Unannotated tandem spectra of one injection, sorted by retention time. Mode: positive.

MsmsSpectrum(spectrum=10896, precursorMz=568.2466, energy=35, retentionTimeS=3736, data=[(180.0196,6),(181.1206,4),(234.0908,3),(273.1557,8),(275.2927,12),(276.1949,6),(292.2150,5),(316.3711,4),(317.3588,7),(402.3860,18),(403.2629,6),(404.3974,6),(405.4158,12),(420.3345,15),(421.4149,8),(437.8546,6),(474.3332,10),(475.3786,5),(492.4500,3),(504.3581,4),(532.3085,4),(550.2462,100)])

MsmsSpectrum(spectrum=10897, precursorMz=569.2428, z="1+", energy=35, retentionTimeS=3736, data=[(180.9090,7),(183.0268,5),(273.1514,5),(274.1793,7),(275.1221,9),(277.2766,9),(318.2817,9),(319.2212,6),(403.3912,9),(404.2815,20),(405.3141,18),(406.3853,16),(407.3887,10),(421.3056,7),(422.3270,23),(423.3517,16),(476.3388,18),(477.2812,11),(524.3586,5),(534.3599,6),(552.3338,100),(553.3768,65)])

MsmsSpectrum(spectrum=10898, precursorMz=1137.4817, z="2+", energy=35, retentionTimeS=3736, data=[(565.6685,44),(827.7598,49),(953.3994,80),(1006.7043,72),(1012.0253,42),(1058.0127,52),(1219.3192,100)])

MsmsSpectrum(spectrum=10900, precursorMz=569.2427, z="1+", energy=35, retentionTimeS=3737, data=[(163.0612,3),(180.9403,8),(217.1649,6),(235.1205,6),(241.1385,5),(273.2618,10),(275.1974,13),(277.1933,5),(317.3539,11),(402.3738,5),(403.3466,22),(405.2692,19),(420.4926,4),(421.2562,22),(439.1636,4),(474.6536,3),(475.4236,14),(493.2007,3),(507.5359,4),(523.4017,4),(533.5330,4),(551.2453,100)])

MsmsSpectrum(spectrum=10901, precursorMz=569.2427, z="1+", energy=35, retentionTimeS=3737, data=[(180.9686,10),(217.1074,6),(234.9665,5),(241.2470,4),(273.1339,11),(275.1819,13),(276.2154,5),(277.0918,9),(317.2768,13),(319.2917,4),(403.2827,29),(404.3149,12),(405.3309,17),(406.3176,4),(421.3034,30),(422.4343,8),(475.3708,16),(476.3613,7),(507.4685,4),(533.3963,4),(551.3107,100),(552.2994,39)])

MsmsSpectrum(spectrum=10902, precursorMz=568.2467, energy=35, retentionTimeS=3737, data=[(180.0435,7),(234.1355,4),(241.1091,5),(273.1542,12),(275.1536,13),(276.2395,8),(316.2613,5),(317.2228,8),(402.3188,21),(403.2567,11),(404.3715,9),(405.3183,15),(419.3397,5),(420.3417,21),(421.3412,11),(474.3685,14),(475.4361,5),(492.2281,3),(506.4154,5),(532.3962,5),(549.5694,17),(550.3276,100)])

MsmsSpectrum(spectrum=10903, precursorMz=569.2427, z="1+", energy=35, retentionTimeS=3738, data=[(180.9960,10),(183.0961,6),(235.1101,5),(273.2198,6),(274.1538,6),(275.2547,10),(276.1625,8),(277.1830,14),(318.2452,11),(319.3686,12),(403.2906,9),(404.2757,23),(405.3105,26),(406.3118,17),(407.4115,15),(421.3511,8),(422.3743,24),(423.4062,20),(476.3085,14),(477.4093,14),(552.3274,100),(553.4170,95)])

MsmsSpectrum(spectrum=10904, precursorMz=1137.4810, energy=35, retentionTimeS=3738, data=[(773.6782,57),(827.0719,100),(877.6412,21),(974.5559,83),(1101.6318,67)])

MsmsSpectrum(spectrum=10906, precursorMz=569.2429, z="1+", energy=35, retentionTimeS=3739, data=[(163.1003,3),(181.0278,8),(217.0054,4),(235.1384,5),(241.2139,5),(273.1777,12),(275.1612,11),(277.1027,8),(293.2153,5),(317.2933,13),(319.2261,3),(359.1942,3),(403.3026,24),(405.4326,17),(421.2722,28),(439.1810,4),(475.4595,19),(493.2596,4),(523.4135,3),(533.2375,4),(550.5019,15),(551.3384,100)])

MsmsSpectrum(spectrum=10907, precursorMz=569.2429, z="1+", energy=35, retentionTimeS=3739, data=[(162.9615,3),(180.9845,8),(217.0078,3),(235.1455,6),(241.2137,4),(273.1151,11),(275.1934,10),(277.1199,7),(317.2349,10),(319.2890,3),(403.3007,24),(404.4192,6),(405.3052,17),(406.3254,4),(421.2718,28),(422.4204,5),(439.1540,5),(475.3185,13),(476.3861,3),(507.4372,4),(551.3467,100),(552.3368,20)])

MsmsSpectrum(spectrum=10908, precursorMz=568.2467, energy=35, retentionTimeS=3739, data=[(180.0665,9),(234.2950,5),(241.3002,4),(273.1321,11),(275.2034,11),(276.1548,8),(316.2982,4),(317.3200,6),(402.2550,18),(403.2812,8),(404.4683,10),(405.3174,14),(419.3470,5),(420.3578,25),(421.4046,7),(474.4106,8),(475.4456,6),(492.3721,5),(522.2984,5),(532.3157,5),(549.4337,9),(550.3604,100)])

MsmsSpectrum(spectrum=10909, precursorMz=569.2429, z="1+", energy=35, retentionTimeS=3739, data=[(180.9584,8),(274.1902,6),(275.2383,6),(276.2758,8),(277.1539,7),(317.2188,4),(318.2166,10),(319.2848,4),(403.3030,7),(404.3243,22),(405.3283,12),(406.2656,15),(407.2368,8),(421.3014,4),(422.3007,25),(423.3911,7),(440.0356,6),(476.2983,12),(477.3076,6),(534.3839,4),(552.3544,100),(553.3632,35)])

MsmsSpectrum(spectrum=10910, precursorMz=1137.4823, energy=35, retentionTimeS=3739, data=[(675.4792,27),(678.6209,35),(827.4528,29),(873.8676,11),(946.7902,53),(953.6243,13),(956.8669,23),(974.7437,75),(988.5752,34),(1007.5160,100),(1045.8462,97),(1119.6533,31)])

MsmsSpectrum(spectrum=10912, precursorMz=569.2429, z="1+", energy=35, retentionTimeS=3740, data=[(163.0857,4),(181.0158,8),(217.1017,4),(235.1410,7),(241.1567,4),(273.1089,11),(275.1953,12),(277.1263,6),(293.2500,3),(317.2136,12),(403.2983,27),(404.7418,5),(405.4092,22),(420.4822,4),(421.3822,25),(475.3576,19),(493.2671,3),(505.4360,4),(523.3522,4),(533.3774,3),(550.4217,14),(551.3707,100)])

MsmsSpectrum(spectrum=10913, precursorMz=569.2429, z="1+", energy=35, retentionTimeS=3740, data=[(162.9623,3),(180.9627,9),(235.1494,6),(241.1857,5),(273.1775,10),(275.1714,11),(277.1179,5),(293.2482,3),(317.3004,10),(403.3071,25),(404.4194,6),(405.2903,18),(406.3713,4),(421.3050,30),(422.3331,6),(439.1548,6),(475.3089,15),(476.3871,4),(493.2764,3),(523.3090,3),(551.3126,100),(552.3901,23)])

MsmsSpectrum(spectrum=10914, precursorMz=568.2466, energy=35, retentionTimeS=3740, data=[(180.0518,8),(241.2866,4),(273.1670,15),(275.1324,12),(276.1761,9),(316.2103,6),(317.2968,9),(402.2724,23),(403.2954,8),(404.3537,8),(405.3618,19),(419.2744,6),(420.3536,21),(421.2947,10),(438.3174,4),(474.3403,14),(475.4487,5),(492.4190,4),(522.2138,5),(532.3872,6),(549.4680,22),(550.3524,100)])

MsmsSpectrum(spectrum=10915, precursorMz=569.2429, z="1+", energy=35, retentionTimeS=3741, data=[(180.9810,9),(273.0932,6),(274.1484,5),(275.2425,10),(276.2586,7),(277.1069,11),(317.2339,7),(318.2866,12),(319.2928,7),(403.2789,7),(404.2642,19),(405.2887,22),(406.3191,12),(407.3492,9),(421.2167,6),(422.3070,30),(423.4305,15),(440.1144,5),(476.2838,16),(477.3985,14),(552.3381,100),(553.4318,74)])

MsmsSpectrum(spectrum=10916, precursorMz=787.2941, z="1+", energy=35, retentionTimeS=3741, data=[(277.1500,16),(363.2686,6),(380.1745,5),(381.2568,30),(423.4232,4),(492.2551,5),(493.1993,19),(510.5099,10),(511.3104,24),(528.5709,4),(529.3817,17),(553.4025,4),(581.1896,7),(638.5903,2),(639.5147,9),(656.6081,28),(657.3800,100),(711.4216,6),(768.3401,5),(769.4462,18)])

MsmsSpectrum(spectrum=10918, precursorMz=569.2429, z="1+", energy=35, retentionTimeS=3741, data=[(163.0540,2),(180.9879,5),(217.1483,4),(235.1069,5),(241.1974,5),(273.1704,10),(275.2606,13),(277.0907,9),(319.3062,3),(371.4171,2),(403.2859,24),(405.1696,21),(421.1637,30),(439.2984,3),(475.3325,15),(493.3116,3),(505.3264,3),(507.4785,3),(523.3520,3),(533.4681,4),(550.3159,11),(551.4495,100)])

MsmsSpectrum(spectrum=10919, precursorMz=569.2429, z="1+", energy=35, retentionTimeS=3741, data=[(163.0450,3),(180.9797,8),(217.0498,3),(235.1195,6),(241.2466,5),(273.1838,10),(275.2043,11),(277.2045,7),(293.1040,4),(317.2936,10),(403.3389,27),(405.3290,16),(406.2700,5),(421.3071,25),(422.3532,6),(439.2822,5),(475.3428,17),(507.4326,4),(523.3056,4),(533.3484,4),(551.3618,100),(552.3387,22)])

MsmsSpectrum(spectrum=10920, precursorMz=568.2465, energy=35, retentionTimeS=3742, data=[(179.9997,6),(241.1679,5),(273.2888,11),(275.2410,10),(276.1946,7),(316.2386,5),(317.3005,10),(387.2457,5),(402.2745,21),(403.3751,7),(404.2986,7),(405.3455,14),(419.3628,5),(420.2968,23),(421.3799,7),(474.3016,13),(475.2943,5),(492.3384,4),(506.3327,4),(532.4684,6),(549.3749,11),(550.3453,100)])

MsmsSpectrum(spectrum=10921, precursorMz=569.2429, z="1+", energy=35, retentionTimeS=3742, data=[(180.9859,7),(235.1410,5),(273.2149,6),(274.2709,5),(275.2773,8),(276.1874,8),(277.1519,13),(318.2684,8),(319.3425,7),(403.3450,7),(404.3109,23),(405.3317,22),(406.2700,19),(407.3315,11),(421.3256,7),(422.2724,20),(423.2860,15),(440.1155,6),(476.2210,14),(477.4168,10),(552.3300,100),(553.4127,75)])

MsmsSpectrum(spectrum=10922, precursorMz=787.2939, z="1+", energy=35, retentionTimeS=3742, data=[(277.1875,14),(363.2159,5),(380.1895,6),(381.2795,24),(423.4440,3),(492.2252,5),(493.2574,20),(510.3384,5),(511.3749,22),(528.5535,3),(529.4688,18),(553.3517,3),(581.2912,6),(638.6769,2),(639.4619,8),(656.4896,15),(657.3890,100),(711.4403,5),(768.4507,3),(769.4551,20)])

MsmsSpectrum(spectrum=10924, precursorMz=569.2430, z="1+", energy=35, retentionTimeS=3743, data=[(163.0492,4),(180.9877,10),(217.1300,4),(235.0306,7),(241.2910,5),(273.1523,9),(275.1609,13),(277.0959,5),(293.2539,4),(317.2508,12),(403.3341,28),(404.4187,3),(405.3185,22),(421.2902,26),(439.2791,5),(475.3008,20),(493.3428,3),(507.3668,6),(523.3534,4),(533.4246,4),(550.4405,19),(551.3493,100)])

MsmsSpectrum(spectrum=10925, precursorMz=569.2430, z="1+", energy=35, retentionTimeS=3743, data=[(162.9797,3),(180.9981,9),(217.1658,4),(235.0897,6),(241.2161,4),(273.1475,8),(275.2792,10),(277.1971,7),(293.0233,4),(317.2309,11),(403.2773,25),(404.2885,5),(405.2863,20),(406.3721,4),(421.3060,24),(422.2725,4),(439.1369,6),(475.3273,14),(523.3145,3),(533.3141,4),(551.3298,100),(552.4207,18)])

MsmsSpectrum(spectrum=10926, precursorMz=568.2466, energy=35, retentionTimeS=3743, data=[(180.1071,5),(273.1626,11),(275.1988,15),(276.1369,9),(316.2620,6),(317.2659,8),(402.2715,18),(403.3649,9),(404.3452,9),(405.3890,14),(419.2974,5),(420.3161,26),(421.3412,11),(474.4303,11),(475.3657,7),(491.4274,5),(492.4080,5),(506.4948,6),(522.3987,6),(532.4219,6),(549.7522,33),(550.4802,100)])

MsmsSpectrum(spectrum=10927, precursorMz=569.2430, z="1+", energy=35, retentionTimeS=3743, data=[(181.0260,9),(182.9996,5),(235.0620,5),(273.1578,5),(274.1764,7),(275.3167,10),(276.3149,5),(277.1286,11),(318.2759,10),(319.2089,7),(403.2309,6),(404.2870,24),(405.3365,16),(406.3056,18),(407.3717,13),(421.2990,10),(422.2632,25),(423.3565,18),(476.3581,11),(477.3129,9),(552.3100,100),(553.4193,73)])

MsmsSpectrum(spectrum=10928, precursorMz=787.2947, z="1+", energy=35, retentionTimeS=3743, data=[(277.2670,16),(363.2199,7),(380.2019,8),(381.2643,32),(423.4246,4),(492.2463,4),(493.2434,22),(510.2399,7),(511.2602,24),(528.3214,3),(529.3691,19),(553.5786,2),(581.3836,6),(638.5037,2),(639.4589,9),(656.5436,30),(657.4033,100),(658.3419,2),(711.4396,6),(768.6458,6),(769.4767,19)])

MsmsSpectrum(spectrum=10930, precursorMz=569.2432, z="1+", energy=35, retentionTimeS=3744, data=[(162.9950,4),(181.0764,8),(217.0003,5),(234.9882,6),(241.2448,5),(273.1114,12),(275.2079,12),(277.1131,6),(293.1309,4),(299.2407,3),(317.1913,12),(319.3377,4),(403.2912,27),(405.3477,19),(420.3815,3),(421.2852,29),(475.3456,16),(493.3406,5),(507.4099,4),(533.4830,4),(550.5313,20),(551.3265,100)])

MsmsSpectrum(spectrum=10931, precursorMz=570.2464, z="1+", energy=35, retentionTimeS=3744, data=[(181.0042,8),(235.1751,4),(241.2635,4),(273.2013,8),(275.2195,10),(277.2158,8),(317.2134,12),(403.2717,23),(404.3365,6),(405.2918,19),(406.3693,4),(421.3055,26),(422.3879,6),(439.1194,6),(475.3328,14),(476.4182,4),(493.2767,4),(507.4942,4),(523.2941,4),(533.3388,4),(551.2968,100),(552.4216,28)])

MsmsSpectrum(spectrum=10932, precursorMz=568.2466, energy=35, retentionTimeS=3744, data=[(180.0946,5),(181.0396,5),(273.0697,10),(275.2191,11),(276.2612,5),(316.2714,4),(317.2344,6),(387.1204,5),(402.2388,23),(403.3323,8),(404.3413,5),(405.3824,17),(419.3334,7),(420.3041,20),(421.3165,8),(474.3632,11),(475.4187,6),(492.4536,4),(506.3942,5),(532.1972,5),(549.3120,10),(550.4355,100)])

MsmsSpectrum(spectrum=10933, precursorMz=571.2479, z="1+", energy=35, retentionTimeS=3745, data=[(181.0715,9),(273.1334,6),(274.2319,6),(275.1769,8),(276.3040,8),(277.1461,12),(317.1938,5),(318.2857,10),(319.3176,8),(403.4769,8),(404.3382,20),(405.2626,27),(406.2850,18),(407.4387,14),(421.3314,6),(422.3179,21),(423.2799,17),(440.2186,6),(476.3652,15),(477.4086,11),(552.3069,100),(553.3710,93)])

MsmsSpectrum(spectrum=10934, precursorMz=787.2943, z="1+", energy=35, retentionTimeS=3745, data=[(277.1785,16),(363.1664,6),(380.2106,5),(381.1794,26),(423.2444,4),(492.3823,6),(493.2966,18),(510.2168,6),(511.3560,25),(528.5374,5),(529.4546,14),(553.2081,3),(580.8290,2),(581.4489,5),(639.4444,9),(656.5151,26),(657.4152,100),(711.3727,4),(768.4981,4),(769.4532,18)])

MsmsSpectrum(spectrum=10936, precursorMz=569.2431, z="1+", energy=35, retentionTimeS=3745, data=[(163.0144,4),(180.9439,10),(217.0538,5),(235.1696,6),(241.2355,6),(273.1408,11),(275.1963,12),(277.1749,6),(293.2653,3),(317.2811,12),(319.2927,4),(403.2742,30),(405.3593,17),(421.2596,35),(439.1578,3),(475.2556,20),(493.3709,3),(507.3667,4),(523.4294,4),(533.4142,3),(550.3242,15),(551.3350,100)])

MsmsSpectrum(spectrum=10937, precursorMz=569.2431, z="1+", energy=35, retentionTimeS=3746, data=[(163.0316,4),(181.0750,11),(217.0407,3),(235.1425,6),(241.1792,3),(273.1296,8),(275.2066,12),(277.1733,7),(293.2224,3),(317.2360,11),(319.3188,3),(403.3125,25),(404.3405,7),(405.3949,16),(421.2996,27),(422.3215,4),(475.3503,14),(476.2635,4),(505.3630,3),(507.3840,4),(551.3372,100),(552.4012,25)])

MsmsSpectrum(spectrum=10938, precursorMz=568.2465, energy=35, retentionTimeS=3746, data=[(180.0059,7),(234.1694,5),(273.2795,10),(275.2702,9),(276.1889,6),(317.3436,7),(402.2040,20),(403.2564,11),(404.3568,9),(405.4141,15),(419.2948,7),(420.3371,29),(421.3355,10),(437.2820,4),(438.0525,7),(474.3633,12),(491.3776,5),(506.3898,5),(522.3282,5),(532.4227,4),(549.5007,17),(550.4062,100)])

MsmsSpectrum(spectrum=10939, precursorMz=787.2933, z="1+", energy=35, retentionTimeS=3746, data=[(277.1387,15),(329.1830,3),(363.2751,5),(380.1522,6),(381.1935,31),(423.4471,3),(492.2216,5),(493.3277,19),(510.1779,7),(511.2975,24),(528.3422,4),(529.4421,15),(553.4509,3),(581.5072,6),(638.5040,2),(639.4561,10),(656.4825,31),(657.4102,100),(711.3920,5),(768.4683,5),(769.5479,18)])

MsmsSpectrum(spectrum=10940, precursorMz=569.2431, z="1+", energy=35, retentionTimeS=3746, data=[(181.0059,6),(241.2015,5),(274.1314,7),(275.2438,10),(276.2990,8),(277.1327,11),(318.2567,10),(319.3146,8),(403.3204,6),(404.3025,21),(405.3102,25),(406.3152,20),(407.3684,12),(421.3000,7),(422.3633,25),(423.3216,18),(476.3737,13),(477.4434,10),(508.6100,5),(551.7396,8),(552.3528,100),(553.4197,90)])

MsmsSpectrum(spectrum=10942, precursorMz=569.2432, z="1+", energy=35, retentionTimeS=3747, data=[(180.9034,10),(217.1111,5),(235.1644,5),(241.2832,4),(273.2466,12),(275.1996,13),(277.2021,7),(293.0587,5),(317.2529,11),(319.3522,4),(402.3755,3),(403.3323,29),(404.4795,4),(405.3078,20),(421.3176,29),(475.3351,17),(493.2328,5),(507.4828,3),(523.4034,5),(533.4191,5),(550.4223,16),(551.3643,100)])

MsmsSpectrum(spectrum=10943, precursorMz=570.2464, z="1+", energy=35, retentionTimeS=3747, data=[(180.9587,9),(217.0957,4),(235.1602,6),(273.1454,10),(275.2977,11),(277.1426,8),(293.2535,3),(317.2264,12),(403.3080,26),(404.3386,5),(405.3146,18),(406.3217,4),(421.2947,28),(422.3264,4),(439.0770,4),(475.3538,14),(493.3090,3),(507.4346,4),(523.4098,3),(533.3116,3),(551.3056,100),(552.3712,19)])

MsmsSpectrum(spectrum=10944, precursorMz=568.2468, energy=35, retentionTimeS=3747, data=[(180.0897,7),(273.2686,19),(275.1961,15),(276.1658,11),(316.1744,5),(317.3357,11),(387.3280,6),(402.3154,31),(403.2767,14),(404.3266,12),(405.3533,25),(419.4050,11),(420.3280,29),(421.2646,13),(437.2921,7),(474.3619,23),(475.3998,6),(491.2618,5),(492.3567,5),(506.4493,7),(549.8734,53),(550.5090,100)])

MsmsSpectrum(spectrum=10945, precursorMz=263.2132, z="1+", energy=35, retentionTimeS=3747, data=[(81.0643,5),(83.0195,4),(84.9363,100),(94.9943,9),(96.9539,14),(107.0456,4),(109.0722,7),(110.9265,4),(121.0872,4),(123.0535,9),(125.0607,10),(134.9908,3),(137.0461,17),(139.0280,7),(150.9880,15),(165.0626,9),(179.0573,5),(207.1713,62),(219.2693,9),(233.2189,17),(235.2918,42),(245.2208,16)])

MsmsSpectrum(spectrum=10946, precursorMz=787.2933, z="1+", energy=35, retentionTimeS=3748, data=[(277.2299,13),(329.3083,6),(345.1580,2),(363.2558,4),(380.2081,6),(381.2661,25),(423.2507,3),(457.3442,2),(492.2679,5),(493.3345,17),(510.3068,6),(511.3481,23),(528.3038,3),(529.4100,16),(581.2980,5),(639.4091,12),(656.5162,30),(657.4337,100),(711.4456,4),(768.4158,4),(769.3996,17)])

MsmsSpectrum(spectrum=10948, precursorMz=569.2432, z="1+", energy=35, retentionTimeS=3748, data=[(163.0812,4),(181.0374,9),(235.1898,7),(241.1321,4),(273.1248,13),(275.2508,13),(277.1485,7),(293.1738,4),(317.1699,13),(402.6752,5),(403.3178,20),(405.2936,19),(421.3235,27),(439.2084,4),(474.8762,5),(475.5007,13),(493.2551,4),(507.4872,4),(523.2955,5),(533.3743,4),(550.4382,17),(551.3655,100)])

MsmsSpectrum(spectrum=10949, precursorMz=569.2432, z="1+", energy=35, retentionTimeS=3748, data=[(181.0170,10),(216.9819,4),(235.0927,7),(241.2141,4),(273.1673,9),(275.1669,11),(277.1216,6),(317.3179,10),(319.2866,4),(403.3096,23),(404.4623,8),(405.2870,19),(406.3618,4),(421.2874,28),(422.3432,5),(439.1767,4),(475.3484,16),(507.5115,4),(523.4315,4),(533.3652,4),(551.3359,100),(552.3138,24)])

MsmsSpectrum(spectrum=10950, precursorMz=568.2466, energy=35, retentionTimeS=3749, data=[(180.0247,5),(241.2424,3),(273.1719,9),(275.1174,12),(276.1850,5),(316.3912,5),(317.3326,7),(402.2838,17),(403.3213,7),(404.3201,6),(405.2972,10),(419.1967,6),(420.3087,21),(421.3766,8),(438.1928,6),(474.2985,9),(475.3083,4),(492.3481,4),(506.3831,4),(522.3342,3),(532.4707,5),(550.1966,100)])

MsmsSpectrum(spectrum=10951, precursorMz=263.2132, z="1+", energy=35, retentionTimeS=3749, data=[(81.0271,7),(84.9353,100),(95.0444,10),(97.0453,16),(109.0502,5),(111.0284,4),(121.1095,6),(123.0864,9),(125.0259,10),(133.0838,4),(135.0405,4),(137.0685,21),(139.1228,7),(150.9912,16),(165.0790,11),(177.1576,4),(179.1676,8),(207.1818,68),(219.1596,13),(233.2306,20),(235.2203,43),(245.2942,17)])

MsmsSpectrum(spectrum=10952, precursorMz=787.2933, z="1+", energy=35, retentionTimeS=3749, data=[(277.2505,11),(329.2683,10),(363.2719,4),(380.1506,5),(381.1852,21),(423.4352,4),(457.3591,5),(492.4120,5),(493.3588,14),(510.2198,6),(511.3002,19),(529.4575,11),(553.3614,3),(581.4522,6),(587.4465,3),(638.5302,3),(639.4393,7),(656.6096,34),(657.4269,100),(711.4279,5),(768.4789,5),(769.4653,12)])

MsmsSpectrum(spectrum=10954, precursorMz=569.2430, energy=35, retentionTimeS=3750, data=[(181.1033,8),(217.0624,5),(235.1970,8),(241.1980,5),(273.2921,10),(275.2248,13),(277.1590,7),(293.1073,3),(317.2013,13),(319.3702,3),(403.2996,29),(404.6826,5),(405.4025,21),(420.4997,5),(421.4208,26),(439.1150,4),(475.3183,20),(493.1143,5),(507.3690,5),(533.3858,5),(550.4807,21),(551.4235,100)])

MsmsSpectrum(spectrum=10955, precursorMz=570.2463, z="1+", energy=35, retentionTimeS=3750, data=[(163.0860,3),(181.0905,9),(217.0951,5),(235.1337,6),(241.1701,5),(273.2224,11),(275.2939,10),(277.2183,7),(293.2193,3),(317.2515,13),(403.2802,31),(404.3196,6),(405.3428,22),(406.3395,4),(421.2358,32),(422.4279,8),(439.1942,6),(475.3257,16),(507.4570,3),(523.3170,4),(551.3349,100),(552.2917,28)])

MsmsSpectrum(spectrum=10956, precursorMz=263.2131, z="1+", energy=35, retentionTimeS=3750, data=[(80.9970,5),(83.0248,4),(84.9351,100),(95.0607,8),(96.9582,14),(107.0640,3),(109.0144,9),(121.1587,4),(123.0779,13),(125.0521,13),(135.0840,4),(137.0497,19),(151.1571,15),(161.1514,3),(163.1658,3),(165.1017,9),(179.1964,4),(207.2661,64),(219.2064,12),(221.2537,12),(233.2486,20),(235.2782,48)])

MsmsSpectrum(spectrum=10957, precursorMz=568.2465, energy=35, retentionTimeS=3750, data=[(180.0833,5),(234.0753,4),(241.2537,5),(273.2290,10),(275.1328,13),(276.2252,6),(317.3674,7),(402.3436,17),(403.3150,10),(404.2970,6),(405.4108,15),(419.3432,10),(420.3200,22),(421.2689,9),(437.3042,6),(474.2971,10),(475.4028,6),(491.3354,6),(492.3105,5),(506.3974,5),(549.4648,17),(550.4115,100)])

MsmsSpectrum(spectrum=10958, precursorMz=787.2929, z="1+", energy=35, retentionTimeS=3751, data=[(277.1628,8),(329.2024,12),(363.1873,3),(380.2209,3),(381.1540,14),(423.2512,3),(457.3676,6),(492.4294,4),(493.3586,7),(510.5153,4),(511.2998,14),(528.5788,2),(529.3874,6),(563.4260,3),(581.2809,8),(587.3337,4),(639.5278,10),(656.5817,29),(657.3907,100),(711.4026,4),(768.3091,3),(769.4003,10)])

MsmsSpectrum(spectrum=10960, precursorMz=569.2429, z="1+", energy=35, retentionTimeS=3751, data=[(163.0267,4),(181.0076,8),(217.0178,4),(235.1370,6),(241.1202,5),(273.1856,11),(275.1965,13),(277.1727,7),(295.2507,3),(317.2269,12),(319.2922,4),(403.3692,25),(404.6780,4),(405.4156,19),(421.2649,33),(439.0205,5),(475.3364,16),(507.4226,5),(523.2892,5),(533.4065,4),(550.4983,15),(551.3426,100)])

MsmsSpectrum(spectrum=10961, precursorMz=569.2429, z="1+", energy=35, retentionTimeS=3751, data=[(162.9988,3),(181.1019,8),(217.1443,3),(235.1571,6),(241.1809,5),(273.1355,9),(275.2869,10),(277.1605,6),(317.2131,11),(403.3168,26),(404.2814,5),(405.3188,18),(406.3855,4),(421.3135,24),(422.3889,6),(438.9852,5),(475.3347,14),(476.3806,4),(493.2495,4),(523.3810,3),(551.3658,100),(552.3855,24)])

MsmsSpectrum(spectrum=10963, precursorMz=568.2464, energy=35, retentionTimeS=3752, data=[(179.8995,9),(273.1417,12),(275.2372,12),(276.1135,5),(316.2223,7),(317.3292,10),(402.2718,20),(403.3325,9),(404.3394,12),(405.3836,13),(419.2802,12),(420.3272,26),(421.3268,9),(437.3375,6),(474.3845,10),(475.4507,5),(491.2617,10),(492.3976,7),(506.4180,5),(532.3983,5),(549.5014,22),(550.3505,100)])

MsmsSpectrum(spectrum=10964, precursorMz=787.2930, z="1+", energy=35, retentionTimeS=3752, data=[(277.2021,7),(329.2579,17),(363.2233,2),(380.2093,2),(381.1904,11),(457.2335,11),(493.2944,7),(510.4708,4),(511.3188,14),(529.4641,5),(563.4004,2),(581.3429,7),(587.3391,7),(639.4180,9),(656.5851,34),(657.4398,100),(658.4399,3),(711.3884,4),(768.6373,4),(769.5113,10)])

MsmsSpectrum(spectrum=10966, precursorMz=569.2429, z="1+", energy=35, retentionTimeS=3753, data=[(181.0413,13),(217.1134,6),(235.1018,8),(241.1524,6),(273.2538,15),(275.2527,19),(277.2228,8),(293.1472,5),(317.2516,16),(319.1765,5),(403.2932,38),(404.6576,7),(405.3176,26),(421.2922,37),(439.1173,5),(475.3409,23),(493.4213,4),(507.4299,6),(523.2985,7),(533.2369,6),(550.8151,54),(551.4340,100)])

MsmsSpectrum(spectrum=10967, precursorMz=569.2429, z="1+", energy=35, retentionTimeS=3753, data=[(163.0096,3),(181.0294,10),(235.1031,6),(241.2277,4),(273.1538,8),(275.1784,9),(277.1648,7),(293.1186,4),(317.3099,13),(403.2413,23),(404.2896,7),(405.2919,16),(406.3424,5),(421.2869,27),(422.3411,6),(439.1987,5),(475.3319,15),(476.3781,4),(493.3029,3),(523.2270,3),(551.3101,100),(552.3367,26)])

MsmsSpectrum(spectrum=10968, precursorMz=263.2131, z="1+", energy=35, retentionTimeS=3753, data=[(80.9954,7),(83.0050,4),(85.0192,100),(94.9926,8),(97.0124,13),(107.0368,3),(109.0510,6),(111.1177,4),(121.0949,5),(122.9987,12),(124.9737,12),(137.0145,19),(139.0683,6),(151.1424,14),(163.1851,4),(165.1473,11),(179.1588,6),(207.2586,68),(221.2418,10),(233.2479,15),(235.2872,46),(245.2327,18)])

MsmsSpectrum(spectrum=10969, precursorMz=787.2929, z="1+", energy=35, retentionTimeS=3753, data=[(277.3265,4),(328.3338,3),(329.2623,17),(381.1834,7),(457.3348,10),(493.3328,5),(511.3571,12),(529.3602,5),(563.4094,3),(581.4715,6),(587.3853,6),(638.5481,3),(639.4880,10),(656.6094,38),(657.4283,100),(711.3942,3),(768.5128,2),(769.4693,7)])

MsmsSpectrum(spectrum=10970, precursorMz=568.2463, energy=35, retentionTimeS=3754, data=[(180.0878,6),(273.2513,9),(275.1609,13),(276.2053,5),(316.2626,6),(317.3054,7),(402.2242,17),(403.3010,9),(404.3912,8),(405.3228,13),(419.3147,9),(420.3286,25),(421.3817,7),(437.2902,7),(438.1750,5),(474.3599,12),(475.4328,5),(491.3461,8),(492.4297,6),(522.3594,7),(549.3430,15),(550.4318,100)])

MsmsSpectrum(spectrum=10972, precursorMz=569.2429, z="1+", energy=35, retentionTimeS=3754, data=[(181.1311,8),(217.1041,4),(235.0146,7),(241.1957,5),(273.2865,10),(275.1539,12),(277.1936,6),(293.2391,3),(317.2665,11),(319.3699,4),(387.3927,3),(403.3176,22),(405.3456,21),(421.3270,32),(439.2095,4),(475.4485,17),(493.3179,4),(507.4409,4),(523.3066,4),(533.4230,4),(550.4559,15),(551.3547,100)])

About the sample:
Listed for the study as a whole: Petroselinum crispum, blank sample
Instrument: LTQ-FT (Thermo Fisher Scientific)
Run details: organism: Petroselinum crispum; treatment: cultivation shelf grown, 15N labeled; tissue: root; cultivar: Paramount
Study: LC-MS analysis of parsley
